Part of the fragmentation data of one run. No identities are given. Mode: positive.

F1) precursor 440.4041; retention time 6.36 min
102.0590 (125), 123.0867 (31), 283.2488 (725), 284.2530 (142), 300.2762 (174), 301.2802 (31), 340.3102 (999), 341.3131 (242), 342.3173 (30), 440.4035 (472)

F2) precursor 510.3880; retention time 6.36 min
86.0612 (101), 104.0747 (999), 105.0784 (68), 124.9703 (283), 166.0372 (48), 184.0501 (829), 185.0519 (37), 510.3877 (684)

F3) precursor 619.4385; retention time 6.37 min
269.9264 (33), 287.9335 (28), 288.9152 (26), 289.9291 (53), 331.9427 (86), 351.9514 (52), 353.9453 (43), 373.9554 (38), 391.9665 (29), 393.9654 (165), 413.9674 (114), 415.9645 (102), 455.9821 (127), 457.9802 (40), 475.9889 (177), 477.9844 (286), 478.9770 (33), 540.0036 (776), 541.0062 (60), 558.0130 (226), 559.0176 (26), 619.4394 (999)

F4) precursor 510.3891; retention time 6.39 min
85.0667 (43), 86.0623 (147), 104.0745 (999), 105.0782 (72), 124.9702 (284), 184.0501 (836), 510.3873 (721)

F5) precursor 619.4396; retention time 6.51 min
125.9621 (37), 269.9228 (33), 289.9282 (52), 290.9108 (35), 291.9248 (38), 331.9431 (92), 351.9496 (91), 353.9465 (38), 393.9629 (219), 395.9579 (35), 413.9704 (139), 415.9651 (111), 455.9805 (142), 457.9761 (78), 475.9869 (208), 477.9852 (368), 478.9825 (40), 540.0034 (968), 541.0061 (75), 558.0137 (331), 617.4237 (258), 619.4390 (999)

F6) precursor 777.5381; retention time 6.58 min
471.3329 (6), 707.4927 (6), 777.5370 (999)

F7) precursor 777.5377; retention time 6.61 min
777.5377 (999)

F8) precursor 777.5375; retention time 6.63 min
736.4996 (6), 777.5374 (999)

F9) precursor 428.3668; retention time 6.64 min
84.9929 (594), 85.9957 (24), 144.0745 (89), 267.2533 (63), 311.2815 (265), 312.2877 (48), 368.3405 (19), 369.2889 (213), 370.2961 (44), 428.3668 (999)

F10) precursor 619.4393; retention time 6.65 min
269.9210 (27), 287.9313 (29), 289.9276 (29), 290.9135 (17), 291.9244 (22), 311.9376 (17), 329.9442 (20), 331.9430 (43), 351.9512 (34), 373.9545 (17), 393.9612 (99), 413.9716 (49), 415.9638 (57), 455.9831 (84), 457.9778 (34), 475.9878 (108), 477.9843 (182), 478.9806 (17), 540.0034 (519), 541.0098 (27), 558.0152 (142), 619.4387 (999)

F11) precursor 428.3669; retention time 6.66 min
84.9928 (999), 85.9961 (44), 144.0751 (155), 267.2520 (54), 311.2833 (78), 369.2906 (175), 370.2948 (37), 428.3663 (932)

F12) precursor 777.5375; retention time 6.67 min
437.1906 (7), 777.5368 (999)

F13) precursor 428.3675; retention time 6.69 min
84.9932 (999), 85.9960 (69), 144.0741 (119), 267.2524 (41), 311.2798 (55), 368.3401 (35), 369.2896 (180), 370.2938 (39), 428.3662 (928)

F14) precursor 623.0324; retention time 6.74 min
269.9223 (45), 289.9297 (63), 291.9241 (37), 331.9430 (86), 351.9509 (70), 353.9465 (58), 393.9634 (187), 413.9703 (125), 415.9664 (112), 455.9821 (181), 457.9794 (65), 475.9895 (188), 477.9847 (287), 540.0042 (891), 541.0060 (85), 558.0141 (250), 623.0320 (999)

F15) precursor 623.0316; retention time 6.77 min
289.9285 (57), 314.3272 (43), 331.9423 (79), 351.9489 (62), 393.9625 (174), 395.9599 (50), 413.9716 (109), 415.9659 (109), 455.9835 (169), 457.9776 (50), 475.9893 (189), 477.9845 (303), 478.9834 (41), 540.0046 (817), 541.0073 (91), 558.0153 (289), 619.4342 (45), 620.4413 (51), 623.0315 (999)

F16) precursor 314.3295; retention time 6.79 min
84.9249 (18), 85.0669 (16), 93.0362 (34), 105.0383 (23), 107.0538 (38), 119.0544 (27), 131.0568 (16), 133.0730 (29), 135.0519 (17), 145.0750 (28), 147.0924 (16), 157.0775 (16), 163.0499 (16), 165.0654 (19), 171.0927 (19), 175.0917 (20), 199.0930 (15), 213.1456 (16), 296.2848 (14), 296.3183 (261), 297.3227 (51), 314.3294 (999)

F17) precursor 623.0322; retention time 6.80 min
289.9302 (63), 290.9153 (41), 314.3320 (45), 331.9440 (100), 333.9409 (39), 351.9493 (71), 353.9464 (57), 393.9637 (184), 413.9695 (136), 415.9638 (114), 455.9833 (172), 457.9783 (55), 475.9896 (157), 477.9837 (327), 540.0040 (892), 541.0068 (91), 558.0156 (278), 559.0212 (41), 623.0316 (999)

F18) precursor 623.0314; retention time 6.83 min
289.9312 (55), 290.9102 (36), 329.9471 (40), 331.9415 (80), 351.9484 (54), 353.9469 (41), 393.9621 (165), 413.9690 (120), 415.9663 (99), 455.9836 (118), 457.9760 (51), 475.9888 (161), 477.9852 (322), 540.0037 (808), 541.0061 (101), 558.0151 (204), 559.0174 (36), 623.0319 (999)

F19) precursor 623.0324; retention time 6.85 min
125.9622 (51), 269.9225 (42), 289.9295 (47), 290.9128 (40), 291.9261 (39), 331.9441 (80), 351.9508 (80), 353.9436 (43), 391.9654 (38), 393.9628 (165), 395.9580 (42), 413.9693 (125), 415.9661 (133), 455.9832 (159), 457.9789 (59), 475.9893 (190), 477.9838 (317), 478.9854 (42), 540.0043 (827), 541.0066 (104), 558.0154 (261), 623.0312 (999)

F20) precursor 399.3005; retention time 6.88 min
130.9742 (20), 194.9112 (22), 250.9664 (19), 311.2832 (333), 312.2849 (47), 339.1804 (30), 397.1832 (18), 399.2997 (999)

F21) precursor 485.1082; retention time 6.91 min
184.0501 (24), 283.0371 (26), 463.2447 (36), 485.1082 (999)

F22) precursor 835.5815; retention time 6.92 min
226.9322 (7), 679.3906 (12), 695.3839 (18), 835.5793 (999)

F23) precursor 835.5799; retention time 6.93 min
835.5798 (999)

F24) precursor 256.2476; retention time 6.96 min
88.0407 (127), 100.0427 (22), 102.0580 (122), 116.0769 (42), 130.0945 (32), 130.9729 (23), 158.9024 (28), 172.1473 (46), 176.9147 (31), 214.8974 (20), 256.2472 (999)

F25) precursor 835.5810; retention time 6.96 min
226.9378 (5), 835.5804 (999)

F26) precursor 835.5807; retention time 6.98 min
835.5801 (999)

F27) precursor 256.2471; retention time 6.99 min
88.0405 (140), 102.0572 (77), 103.0653 (49), 199.1253 (48), 256.2476 (999)

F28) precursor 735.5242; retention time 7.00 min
176.9899 (7), 342.8922 (7), 376.8831 (8), 383.0192 (6), 462.8143 (7), 735.5259 (999)

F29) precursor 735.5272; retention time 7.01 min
184.0522 (6), 262.9063 (6), 735.5256 (999)

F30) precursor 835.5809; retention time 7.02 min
340.1838 (13), 362.8628 (14), 492.8458 (15), 835.5799 (999)

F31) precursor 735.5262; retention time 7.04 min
735.5262 (999)

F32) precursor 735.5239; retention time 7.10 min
196.9627 (18), 200.9326 (15), 262.9061 (18), 276.0276 (15), 288.8294 (18), 288.9094 (22), 295.1807 (29), 313.1920 (29), 330.9023 (15), 331.2065 (73), 353.2505 (17), 369.2208 (38), 387.2324 (50), 388.2352 (15), 405.2391 (23), 527.1235 (15), 625.4727 (45), 735.5258 (999)

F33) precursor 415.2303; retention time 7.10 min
295.1824 (394), 296.1840 (44), 313.1935 (606), 314.1952 (70), 331.2042 (999), 332.2097 (123), 333.2070 (35), 349.2119 (50), 352.3474 (51), 353.2559 (45), 415.2326 (43)

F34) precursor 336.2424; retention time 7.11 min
195.0687 (76), 224.1093 (999), 225.1121 (119), 336.2422 (562)

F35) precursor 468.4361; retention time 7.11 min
102.0587 (91), 311.2822 (576), 312.2864 (116), 328.3101 (173), 329.3127 (32), 368.3423 (999), 369.3466 (302), 370.3502 (42), 468.4357 (619)

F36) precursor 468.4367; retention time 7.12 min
85.0293 (31), 102.0587 (116), 123.0874 (47), 311.2823 (612), 312.2858 (136), 328.3091 (147), 368.3437 (999), 369.3468 (290), 468.4364 (611)

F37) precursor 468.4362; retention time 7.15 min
85.0292 (32), 102.0584 (108), 123.0865 (41), 311.2822 (655), 312.2853 (152), 328.3098 (145), 329.3139 (39), 368.3432 (999), 369.3470 (284), 468.4367 (591)

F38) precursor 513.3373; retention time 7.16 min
72.9912 (21), 85.0292 (16), 102.0551 (10), 123.0885 (10), 129.0627 (18), 184.0507 (12), 311.2814 (101), 312.2882 (10), 328.3068 (13), 329.3032 (9), 339.2743 (33), 340.2753 (13), 368.3421 (207), 369.3460 (62), 394.3595 (9), 511.3201 (8), 513.3358 (999)

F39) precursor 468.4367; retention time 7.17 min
85.0290 (34), 102.0584 (131), 311.2821 (684), 312.2857 (188), 328.3083 (158), 329.3138 (39), 368.3429 (999), 369.3465 (312), 370.3492 (33), 468.4357 (556)

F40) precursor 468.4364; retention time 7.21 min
102.0590 (120), 128.0771 (30), 311.2809 (535), 312.2843 (121), 328.3078 (82), 329.3155 (31), 368.3426 (999), 369.3460 (249), 370.3472 (38), 468.4367 (435)

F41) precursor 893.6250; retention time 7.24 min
104.0732 (9), 184.0504 (20), 226.9306 (6), 326.2044 (9), 511.4000 (9), 889.6550 (7), 890.6498 (21), 893.6240 (999)

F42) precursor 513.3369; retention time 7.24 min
252.8779 (92), 256.2496 (96), 311.2765 (71), 316.0739 (56), 368.3454 (168), 513.3378 (999)

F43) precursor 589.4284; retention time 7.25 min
158.9398 (14), 305.2336 (15), 307.2491 (14), 318.0504 (17), 382.8321 (15), 587.5463 (281), 589.4265 (999)

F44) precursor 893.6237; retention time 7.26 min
184.0495 (10), 226.9337 (10), 414.8710 (5), 483.3558 (7), 511.3889 (7), 889.6534 (6), 890.6549 (11), 893.6233 (999)

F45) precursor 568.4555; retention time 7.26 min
102.0582 (70), 123.0868 (113), 124.0894 (38), 282.2660 (42), 310.2982 (39), 311.2823 (289), 312.2833 (58), 368.3433 (999), 369.3466 (291), 370.3490 (37), 394.3636 (64), 568.4561 (282)

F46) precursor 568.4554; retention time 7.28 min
102.0579 (97), 123.0870 (156), 282.2640 (54), 310.2979 (59), 311.2827 (310), 312.2851 (83), 368.3432 (999), 369.3458 (264), 370.3495 (36), 394.3592 (38), 568.4539 (265)

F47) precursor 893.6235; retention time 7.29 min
104.0747 (9), 184.0561 (7), 482.8811 (5), 483.3525 (6), 889.6505 (9), 890.6558 (15), 891.6746 (5), 893.6243 (999)

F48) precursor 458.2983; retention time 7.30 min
140.0441 (35), 252.8727 (41), 262.9025 (34), 373.1570 (31), 455.7910 (34), 458.2979 (999)

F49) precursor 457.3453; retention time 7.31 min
83.0478 (6), 144.9018 (7), 457.3444 (999)

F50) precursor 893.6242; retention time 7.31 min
104.0747 (14), 134.9749 (17), 184.0542 (12), 200.9320 (13), 216.9013 (12), 249.7912 (9), 352.9166 (14), 482.3522 (12), 687.7473 (9), 889.6607 (18), 890.6490 (32), 893.6229 (999)

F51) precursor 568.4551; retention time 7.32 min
81.0348 (35), 97.0674 (33), 102.0573 (158), 123.0864 (178), 158.9372 (40), 217.0026 (41), 281.2825 (59), 282.2653 (436), 283.2667 (135), 298.8842 (40), 299.2901 (68), 304.9015 (47), 310.2973 (329), 311.2821 (380), 312.2888 (85), 327.3280 (112), 368.3432 (999), 369.3480 (229), 394.3598 (71), 460.7011 (40), 568.4579 (355)

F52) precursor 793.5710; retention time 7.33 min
158.9363 (9), 167.0793 (6), 244.9333 (6), 262.9014 (6), 440.8529 (6), 793.5697 (999)

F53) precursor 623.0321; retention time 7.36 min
269.9233 (46), 289.9286 (54), 290.9148 (44), 331.9431 (91), 351.9521 (64), 393.9640 (165), 413.9683 (97), 415.9641 (86), 455.9818 (125), 457.9793 (37), 475.9887 (172), 477.9860 (341), 540.0032 (764), 541.0073 (94), 558.0149 (275), 623.0318 (999)

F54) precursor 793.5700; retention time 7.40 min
499.3589 (9), 793.5691 (999)

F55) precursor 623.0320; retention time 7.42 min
287.9332 (39), 289.9297 (68), 331.9432 (73), 333.9400 (39), 351.9474 (57), 353.9451 (42), 393.9611 (214), 413.9690 (89), 415.9664 (105), 455.9814 (194), 457.9757 (79), 475.9892 (193), 477.9847 (365), 478.9829 (40), 540.0035 (953), 541.0063 (102), 558.0160 (267), 623.0317 (999)

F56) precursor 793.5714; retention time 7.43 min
184.0570 (30), 226.9283 (19), 308.8922 (12), 339.1833 (17), 349.1910 (13), 550.8024 (12), 553.2545 (33), 679.4210 (14), 793.5689 (999)

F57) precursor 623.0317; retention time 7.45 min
269.9235 (48), 287.9335 (48), 289.9283 (40), 331.9424 (95), 351.9499 (81), 353.9425 (40), 373.9552 (50), 393.9635 (203), 413.9694 (113), 415.9659 (124), 455.9812 (173), 457.9810 (42), 475.9906 (241), 477.9847 (384), 540.0032 (875), 541.0114 (109), 558.0157 (256), 623.0317 (999)

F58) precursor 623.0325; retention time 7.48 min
289.9287 (54), 291.9259 (42), 331.9410 (76), 351.9509 (81), 393.9613 (188), 413.9705 (117), 415.9649 (122), 455.9805 (181), 457.9764 (43), 475.9893 (150), 477.9846 (307), 478.9797 (48), 540.0033 (918), 541.0062 (105), 558.0154 (278), 623.0315 (999)

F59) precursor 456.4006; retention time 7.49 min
84.9930 (611), 109.0363 (53), 130.9734 (97), 140.0390 (63), 144.0709 (112), 262.9109 (56), 397.3240 (102), 398.3245 (59), 456.3980 (999)

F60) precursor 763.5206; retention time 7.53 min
216.9167 (7), 285.2609 (11), 304.8934 (7), 498.8314 (6), 597.0328 (6), 760.4906 (27), 760.9908 (42), 761.4863 (13), 761.9952 (9), 763.5217 (999)

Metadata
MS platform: maXis
This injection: method: C18 reverse phase, ESI positive, maXis; run type: blank
Data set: Sarcophyton coral samples from Palau
